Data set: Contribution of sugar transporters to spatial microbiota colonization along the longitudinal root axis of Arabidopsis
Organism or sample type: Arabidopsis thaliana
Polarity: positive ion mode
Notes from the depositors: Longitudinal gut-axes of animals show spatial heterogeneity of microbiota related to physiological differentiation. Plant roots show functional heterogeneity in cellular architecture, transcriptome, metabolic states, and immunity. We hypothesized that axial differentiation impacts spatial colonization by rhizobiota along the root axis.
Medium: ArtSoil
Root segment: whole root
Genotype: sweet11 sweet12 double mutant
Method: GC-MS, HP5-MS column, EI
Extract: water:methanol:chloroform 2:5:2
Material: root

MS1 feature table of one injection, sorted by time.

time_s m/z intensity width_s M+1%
683 115.1 1.0e4 2 -
683 139.1 9.3e3 2 16
683 216.1 7.2e3 2 -
683 132.0 6.4e3 2 -
683 215.1 4.7e3 2 -
683 116.0 3.3e3 2 -
683 85.0 2.9e3 2 -
683 201.1 2.9e3 2 -
683 257.1 2.0e3 2 -
683 185.0 2.0e3 3 -
683 112.1 1.9e3 2 -
684 217.1 4.4e3 2 23
684 72.1 4.0e3 2 -
684 171.0 6.5e3 2 -
684 199.0 2.0e3 2 -
684 172.1 1.7e3 2 -
684 100.0 3.4e3 2 -
684 329.0 2.0e3 2 35
685 206.0 1.3e3 2 -
686 66.0 7.6e3 241 -
687 107.0 2.7e3 35 -
687 191.0 1.9e3 2 -
687 87.0 1.3e3 4 -
688 221.1 3.0e3 2 -
688 247.1 1.9e3 1 28
689 120.0 3.6e3 1 -
689 243.1 2.4e3 2 24
690 112.0 1.7e3 2 -
690 93.0 1.6e3 7 -
691 327.1 3.5e3 1 32
691 211.0 3.2e3 1 22
692 447.1 2.3e3 2 34
692 205.0 3.9e3 2 23
692 220.1 3.6e3 2 -
692 217.1 3.4e3 2 -
692 221.0 1.4e3 3 -
692 292.1 8.0e3 2 28
692 101.9 1.4e3 3 -
692 231.1 2.5e3 2 -
692 143.0 1.8e3 3 -
692 201.1 1.5e3 2 -
693 83.0 4.4e3 2 -
693 317.1 2.0e3 2 24
693 191.1 4.4e3 2 -
694 232.0 1.4e3 4 -
695 228.0 1.5e3 2 -
696 218.1 4.7e3 2 -
696 220.1 4.3e3 2 -
696 243.2 6.1e3 2 22
697 295.1 1.0e4 2 31
697 326.9 1.6e3 2 -
697 145.0 1.3e3 2 -
698 341.0 7.2e3 2 -
698 355.0 6.7e3 1 38
698 281.0 4.7e3 2 32
698 342.0 2.8e3 2 -
698 325.0 2.5e3 2 35
698 343.0 1.9e3 2 30
698 205.0 1.3e3 2 -
698 267.0 3.2e3 2 -
698 219.1 4.5e3 2 -
699 215.1 1.8e3 2 -
700 83.1 3.3e3 2 -
700 159.1 2.3e3 2 -
701 243.0 1.3e3 3 -
701 217.0 8.2e3 2 25
701 292.1 4.1e3 2 -
702 220.0 2.3e3 2 -
702 293.1 1.6e3 2 -
702 205.0 2.4e3 2 -
702 204.0 3.2e3 2 -
704 383.2 3.3e3 2 30
704 201.1 1.7e3 2 -
704 83.0 2.7e3 2 -
704 169.1 4.0e3 2 20
705 313.1 1.5e3 2 29
705 299.0 1.3e3 2 31
705 129.0 2.7e3 2 -
705 155.0 1.6e3 2 -
705 198.0 1.4e3 2 -
706 100.0 2.4e3 3 -
706 257.0 2.2e3 1 26
706 156.0 1.7e3 3 -
706 114.0 1.3e3 2 -
706 185.0 1.4e3 3 -
707 243.0 1.8e3 4 -
707 184.0 4.7e3 5 -
707 110.0 4.4e3 3 -
707 130.0 8.8e3 3 -
707 224.0 3.7e3 2 24
708 70.1 4.3e3 2 -
708 437.0 1.4e3 2 -
708 259.0 1.3e3 3 -
708 221.0 1.5e3 2 -
708 118.0 2.4e3 3 -
708 116.0 2.3e3 3 -
708 71.0 2.0e3 3 -
708 84.0 6.9e3 2 -
708 132.1 6.8e3 2 -
708 134.0 6.3e3 47 -
